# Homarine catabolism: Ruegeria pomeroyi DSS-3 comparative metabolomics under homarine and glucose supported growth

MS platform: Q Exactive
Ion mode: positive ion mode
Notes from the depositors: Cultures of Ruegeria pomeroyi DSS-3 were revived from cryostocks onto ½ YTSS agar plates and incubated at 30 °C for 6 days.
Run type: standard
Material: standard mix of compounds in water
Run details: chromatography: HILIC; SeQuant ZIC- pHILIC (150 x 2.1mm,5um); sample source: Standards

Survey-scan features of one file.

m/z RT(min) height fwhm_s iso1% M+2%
443.112 10.59 2.9e4 14 - -
491.183 10.59 2.9e4 12 - -
243.095 10.61 1.9e5 15 - -
270.148 10.61 6.0e4 34 - -
217.089 10.61 3.3e4 29 - -
60.067 10.61 3.0e4 7 - -
304.025 10.61 3.0e4 26 - -
299.055 10.61 2.8e4 23 - -
108.045 10.61 2.6e4 16 - -
420.332 10.61 2.5e4 32 - -
126.055 10.63 1.7e5 18 - -
96.045 10.63 1.5e5 17 - -
258.038 10.63 1.2e5 22 - -
328.091 10.63 7.6e4 19 - -
143.048 10.63 4.7e4 44 - -
93.022 10.63 3.7e4 64 - -
164.017 10.63 2.6e4 14 - -
368.112 10.63 2.5e4 24 - -
117.114 10.63 2.5e4 38 - -
513.165 10.63 2.2e4 9 - -
264.045 10.64 1.1e5 26 - -
98.061 10.64 9.3e4 20 - -
305.059 10.64 8.7e4 24 - -
353.131 10.64 3.4e4 23 - -
88.051 10.64 3.4e4 25 - -
86.097 10.64 3.3e4 63 - -
215.102 10.64 2.9e4 23 - -
431.168 10.64 2.1e4 21 - -
216.067 10.64 2.1e4 33 - -
375.113 10.66 5.6e4 24 - -
284.079 10.66 3.1e4 8 - -
284.197 10.66 2.7e4 46 - -
171.065 10.66 2.1e4 18 - -
531.177 10.67 4.3e4 13 50 -
330.114 10.67 3.3e4 9 - -
145.069 10.67 3.2e4 17 - -
374.079 10.69 3.5e4 27 - -
272.143 10.69 2.6e4 45 - -
262.129 10.69 2.1e4 10 - -
252.144 10.70 4.1e4 43 - -
106.053 10.70 2.8e4 16 - -
211.169 10.70 2.2e4 56 - -
258.110 10.72 1.7e5 15 - -
73.533 10.72 2.3e4 18 - -
300.977 10.74 2.6e4 32 - -
188.092 10.75 4.1e4 29 - -
211.058 10.77 2.4e4 30 - -
111.092 10.80 2.7e5 4 - -
112.087 10.80 2.0e5 4 - -
140.082 10.80 1.8e5 4 - -
103.087 10.80 1.6e5 4 - -
113.071 10.80 1.6e5 4 - -
126.103 10.80 1.5e5 4 - -
117.066 10.80 1.5e5 4 - -
115.087 10.80 1.4e5 4 - -
131.082 10.80 1.4e5 4 - -
99.056 10.80 1.4e5 4 - -
124.087 10.80 1.3e5 4 - -
127.087 10.80 1.2e5 4 - -
110.072 10.80 1.2e5 6 - -
126.066 10.80 1.1e5 4 - -
154.097 10.80 1.0e5 4 - -
125.071 10.80 1.0e5 4 - -
145.097 10.80 1.0e5 4 - -
109.076 10.80 9.8e4 4 - -
136.087 10.80 9.0e4 4 - -
143.082 10.80 8.8e4 4 - -
204.123 10.80 8.3e4 5 - -
114.066 10.80 8.2e4 4 - -
99.092 10.80 8.0e4 4 - -
141.066 10.80 7.9e4 5 - -
228.069 10.80 7.1e4 4 - -
157.097 10.80 6.8e4 6 - -
137.082 10.80 6.8e4 6 - -
170.093 10.80 6.8e4 8 - -
152.082 10.80 6.7e4 4 - -
128.082 10.80 6.5e4 4 - -
156.077 10.80 6.3e4 5 - -
167.093 10.80 5.4e4 5 - -
138.103 10.80 5.3e4 4 - -
159.076 10.80 5.0e4 6 - -
100.051 10.80 5.0e4 4 - -
169.108 10.80 4.9e4 4 - -
151.097 10.80 4.8e4 6 - -
166.123 10.80 4.8e4 9 - -
150.103 10.80 4.7e4 9 - -
182.032 10.80 4.5e4 5 - -
96.056 10.80 4.3e4 6 - -
159.113 10.80 4.2e4 5 - -
112.076 10.80 4.2e4 27 - -
101.108 10.80 4.1e4 8 - -
85.040 10.80 4.1e4 5 - -
96.081 10.80 4.0e4 25 - -
100.025 10.80 4.0e4 33 - -
179.035 10.80 3.9e4 9 - -
164.007 10.80 3.9e4 14 - -
139.087 10.80 3.8e4 5 - -
170.129 10.80 3.5e4 5 - -
174.087 10.80 3.2e4 14 - -
113.046 10.80 3.2e4 16 - -
127.050 10.80 3.2e4 9 - -
199.042 10.80 3.2e4 40 - -
198.124 10.80 3.0e4 31 - -
163.098 10.80 2.8e4 10 - -
119.083 10.80 2.8e4 32 - -
225.021 10.80 2.8e4 21 - -
155.982 10.80 2.7e4 9 - -
232.154 10.80 2.7e4 13 - -
318.112 10.80 2.7e4 18 - -
130.061 10.80 2.5e4 21 - -
278.995 10.80 2.4e4 41 - -
176.092 10.80 2.4e4 13 - -
212.074 10.80 2.4e4 7 - -
142.086 10.80 2.3e4 28 - -
131.118 10.80 2.2e4 35 - -
279.083 10.82 4.2e4 24 - -
278.049 10.85 3.5e4 12 - -
94.547 10.85 3.4e4 3 - -
221.023 10.85 2.2e4 16 - -
128.954 10.88 1.4e5 79 - -
201.028 10.88 5.7e4 22 - -
114.559 10.88 5.6e4 51 - -
199.994 10.88 2.5e4 18 - -
144.928 10.90 3.6e4 20 - -
313.000 10.90 2.6e4 16 - -
60.067 10.93 3.9e4 9 - -
140.969 10.93 3.5e4 13 - -
151.087 10.96 2.1e4 13 - -
134.070 10.98 6.9e4 13 - -
78.956 10.98 2.7e4 19 - -
154.044 10.98 2.2e4 55 - -
106.053 10.98 2.2e4 14 - -
60.067 10.99 4.0e4 6 - -
176.030 10.99 3.6e4 11 - -
182.024 10.99 2.3e4 45 - -
68.050 11.01 1.2e5 15 - -
363.089 11.01 6.1e4 57 - -
236.088 11.01 5.5e4 16 - -
192.010 11.01 3.6e4 17 - -
193.044 11.01 3.4e4 16 - -
277.115 11.01 2.6e4 12 - -
235.054 11.02 4.7e4 16 - -
320.109 11.02 4.4e4 10 - -
114.055 11.04 1.7e5 17 - -
167.068 11.04 3.0e4 41 - -
271.079 11.04 2.3e4 18 - -
226.752 11.04 2.2e4 5 - -
60.058 11.07 2.3e5 10 - -
131.082 11.07 6.4e4 25 - -
148.060 11.07 3.7e4 7 - -
159.113 11.07 2.6e4 13 - -
99.045 11.09 5.5e4 12 - -
180.073 11.10 9.1e4 12 - -
204.087 11.12 7.5e4 22 - -
401.142 11.12 7.0e4 12 - -
194.078 11.12 5.0e4 17 - -
153.091 11.12 2.5e4 33 - -
158.081 11.13 8.1e4 11 - -
235.104 11.13 3.2e4 15 - -
379.052 11.13 3.0e4 6 - -
207.073 11.13 2.4e4 13 - -
112.062 11.15 5.9e4 11 - -
339.264 11.15 3.4e4 65 - -
229.118 11.15 2.8e4 9 - -
154.123 11.15 2.4e4 12 - -
141.001 11.16 6.9e4 56 - -
191.040 11.16 5.8e4 22 - -
396.186 11.16 4.3e4 21 - -
152.032 11.16 3.6e4 5 - -
195.023 11.16 3.1e4 16 - -
156.102 11.16 3.0e4 11 - -
198.185 11.16 2.8e4 12 - -
75.100 11.18 8.0e4 183 - -
128.107 11.18 2.6e4 12 - -
134.081 11.19 2.3e5 6 - -
80.050 11.19 1.1e5 163 - -
145.986 11.19 6.2e4 6 - -
183.029 11.19 4.4e4 30 - -
116.034 11.19 4.2e4 9 - -
192.062 11.19 4.1e4 12 - -
298.097 11.19 3.0e4 28 - -
123.081 11.19 2.9e4 66 - -
367.060 11.21 1.5e5 19 - -
185.032 11.21 8.5e4 15 - -
356.078 11.24 1.9e5 25 - -
408.074 11.24 1.1e5 16 - -
151.048 11.24 5.5e4 12 - -
392.287 11.24 4.3e4 13 - -
148.073 11.25 8.0e4 19 - -
196.057 11.25 7.2e4 18 - -
125.083 11.25 6.8e4 6 - -
367.094 11.25 6.0e4 57 - -
163.075 11.25 6.0e4 14 - -
131.683 11.27 1.2e5 13 - -
132.472 11.27 1.0e5 12 - -
399.064 11.27 9.4e4 16 - -
60.067 11.27 4.6e4 22 - -
91.055 11.27 3.7e4 52 - -
321.106 11.29 1.8e5 14 - -
87.056 11.29 1.8e5 24 - -
122.072 11.29 1.5e5 19 - -
491.180 11.29 1.5e5 9 - -
184.074 11.29 9.8e4 10 - -
634.157 11.29 9.5e4 6 - -
115.051 11.29 9.1e4 13 - -
423.055 11.29 8.5e4 16 - -
389.179 11.29 8.3e4 4 - -
177.025 11.29 7.8e4 29 - -
393.030 11.29 7.4e4 20 - -
85.048 11.29 6.8e4 14 - -
515.213 11.29 6.4e4 6 - -
250.988 11.29 6.2e4 20 - -
221.018 11.29 6.1e4 13 - -
399.038 11.29 5.7e4 28 - -
410.165 11.29 5.0e4 16 - -
336.087 11.30 2.7e5 9 - -
129.066 11.30 6.7e4 22 - -
145.986 11.30 5.9e4 39 - -
155.043 11.32 2.7e5 29 - -
250.051 11.32 2.5e5 31 - -
190.130 11.32 1.2e5 13 - -
320.072 11.32 9.8e4 11 - -
87.080 11.32 4.1e4 15 - -
134.064 11.33 7.5e4 12 - -
112.112 11.33 6.0e4 14 - -
226.752 11.33 5.9e4 16 - -
357.069 11.35 1.9e5 20 - -
163.033 11.35 8.3e4 91 - -
154.059 11.35 6.6e4 14 - -
399.025 11.35 6.2e4 28 - -
279.159 11.35 4.6e4 8 - -
199.042 11.35 3.9e4 49 - -
62.982 11.38 8.2e4 73 - -
119.069 11.38 5.5e4 10 - -
63.064 11.38 3.4e4 15 - -
377.043 11.39 8.4e4 26 - -
313.143 11.39 6.6e4 68 - -
148.097 11.39 5.5e4 44 - -
172.116 11.39 5.1e4 74 - -
310.087 11.39 4.1e4 18 - -
236.073 11.39 4.1e4 7 - -
137.982 11.41 4.0e4 4 - -
186.944 11.42 6.7e4 30 - -
161.107 11.42 6.1e4 283 - -
396.395 11.42 4.3e4 8 - -
112.062 11.42 3.2e4 8 - -
120.973 11.44 7.5e4 43 - -
197.042 11.44 2.3e4 13 - -
60.058 11.45 2.1e5 16 - -
73.533 11.47 2.3e4 9 - -
219.989 11.47 2.2e4 14 - -
94.547 11.48 3.7e4 6 - -
237.987 11.48 2.3e4 30 - -
189.123 11.51 3.4e4 13 - -
124.004 11.53 3.0e4 26 - -
369.005 11.53 3.0e4 16 - -
291.029 11.53 2.2e4 19 - -
330.073 11.55 1.0e5 21 19 -
352.055 11.55 2.9e4 11 - -
330.061 11.56 2.7e4 13 - -
95.049 11.56 2.3e4 5 - -
232.004 11.58 3.5e4 20 - -
122.007 11.59 1.6e5 91 - -
211.057 11.59 3.5e4 20 - -
221.023 11.59 3.3e4 27 - -
192.024 11.61 6.0e4 19 - -
225.021 11.61 3.7e4 48 - -
239.021 11.61 2.1e4 35 - -
233.038 11.66 6.8e4 20 - -
189.994 11.66 3.8e4 25 - -
161.999 11.66 2.7e4 34 - -
154.097 11.69 2.6e5 6 - -
90.056 11.69 2.6e5 4 - -
106.087 11.69 2.5e5 271 - -
146.092 11.69 2.5e5 4 - -
162.112 11.69 2.4e5 6 - -
111.056 11.69 2.3e5 4 - -
122.071 11.69 2.3e5 4 - -
110.072 11.69 2.1e5 4 - -
100.087 11.69 2.1e5 4 - -
181.031 11.69 2.1e5 56 - -
125.071 11.69 2.1e5 4 - -
156.991 11.69 2.0e5 6 - -
156.077 11.69 2.0e5 4 - -
113.108 11.69 2.0e5 4 - -
82.014 11.69 1.8e5 42 - -
88.051 11.69 1.8e5 4 - -
109.076 11.69 1.8e5 4 - -
100.051 11.69 1.7e5 6 - -
84.056 11.69 1.6e5 4 - -
81.045 11.69 1.6e5 47 - -
157.097 11.69 1.5e5 5 - -
159.076 11.69 1.5e5 4 - -
228.069 11.69 1.5e5 4 - -
130.061 11.69 1.5e5 5 - -
115.051 11.69 1.4e5 5 - -
127.050 11.69 1.4e5 5 - -
112.051 11.69 1.3e5 4 - -
100.040 11.69 1.3e5 4 - -
125.082 11.69 1.3e5 4 - -
152.082 11.69 1.2e5 5 - -
176.139 11.69 1.2e5 4 - -
138.066 11.69 1.2e5 4 - -
72.045 11.69 1.2e5 4 - -
92.071 11.69 1.2e5 4 - -
159.113 11.69 1.1e5 6 - -
136.087 11.69 1.1e5 5 - -
160.097 11.69 9.4e4 4 - -
167.093 11.69 9.2e4 4 - -
197.009 11.69 8.7e4 60 - -
150.103 11.69 8.3e4 4 - -
113.046 11.69 8.2e4 5 - -
170.129 11.69 8.1e4 7 - -
123.055 11.69 8.0e4 5 - -
162.009 11.69 7.8e4 29 - -
151.098 11.69 7.7e4 6 - -
144.102 11.69 7.6e4 4 - -
153.077 11.69 7.2e4 5 - -
96.056 11.69 7.1e4 4 - -
133.075 11.69 6.6e4 7 - -
166.098 11.69 6.6e4 6 - -
94.546 11.69 6.5e4 13 - -
139.050 11.69 6.3e4 6 - -
114.055 11.69 6.2e4 4 - -
183.028 11.69 6.1e4 47 - -
127.062 11.69 6.1e4 7 - -
125.108 11.69 5.9e4 5 - -
112.076 11.69 5.1e4 6 - -
252.108 11.69 5.0e4 4 - -
195.123 11.69 4.7e4 10 - -
218.139 11.69 4.6e4 6 - -
313.000 11.69 4.1e4 34 - -
155.982 11.69 4.0e4 8 - -
110.060 11.69 3.8e4 8 - -
272.143 11.69 3.6e4 15 - -
195.088 11.69 3.5e4 4 - -
164.007 11.69 3.4e4 30 - -
155.118 11.69 3.4e4 7 - -
149.082 11.69 3.2e4 20 - -
166.123 11.69 3.1e4 6 - -
185.128 11.69 3.0e4 14 - -
83.015 11.69 2.9e4 7 - -
158.081 11.69 2.6e4 11 - -
107.061 11.69 2.3e4 39 - -
151.087 11.69 2.3e4 5 - -
174.113 11.69 2.3e4 10 - -
103.956 11.69 2.2e4 46 - -
84.081 11.69 2.1e4 14 - -
102.055 11.71 1.4e5 22 - -
275.072 11.71 3.1e4 12 - -
252.083 11.72 7.1e4 20 - -
150.014 11.72 6.0e4 17 - -
141.000 11.72 5.1e4 4 - -
268.104 11.72 2.9e4 63 - -
210.072 11.74 6.2e4 19 - -
209.038 11.74 5.1e4 18 - -
168.012 11.75 3.3e4 16 - -
297.054 11.75 3.3e4 12 - -
490.177 11.75 2.6e4 7 - -
448.166 11.77 3.4e4 11 - -
470.136 11.77 3.1e4 10 - -
141.000 11.79 6.3e4 10 - -
512.146 11.79 3.4e4 8 - -
87.045 11.79 2.2e4 36 - -
227.053 11.80 2.3e4 20 - -
61.062 11.80 2.3e4 26 - -
298.053 11.82 3.2e4 16 - -
171.138 11.82 2.4e4 34 - -
97.029 11.83 7.5e4 13 - -
156.138 11.83 6.5e4 19 - -
406.119 11.83 3.8e4 11 - -
284.197 11.83 2.2e4 7 - -
707.220 11.85 4.0e4 7 - -
418.155 11.85 2.7e4 13 - -
242.064 11.85 2.5e4 32 - -
95.050 11.85 2.3e4 20 - -
325.113 11.87 1.4e5 11 15 -
145.050 11.87 9.3e4 14 - -
387.075 11.87 8.4e4 12 28 -
85.029 11.87 5.5e4 14 - -
383.077 11.87 5.5e4 14 - -
343.124 11.87 5.2e4 13 - -
387.088 11.87 5.1e4 12 - -
388.181 11.87 3.5e4 11 - -
289.092 11.87 3.5e4 12 - -
245.051 11.87 3.4e4 9 - -
410.166 11.87 3.2e4 18 - -
422.097 11.87 2.8e4 15 - -
336.326 11.87 2.5e4 43 - -
264.046 11.87 2.2e4 18 - -
60.058 11.88 2.3e5 13 - -
163.060 11.88 4.8e4 13 - -
548.172 11.88 3.6e4 11 - -
552.089 11.88 3.0e4 11 - -
202.071 11.88 2.3e4 35 - -
361.154 11.90 2.3e5 13 25 -
127.039 11.90 8.8e4 13 - -
180.062 11.90 6.7e4 19 - -
169.047 11.90 5.5e4 4 - -
198.097 11.90 3.3e4 11 - -
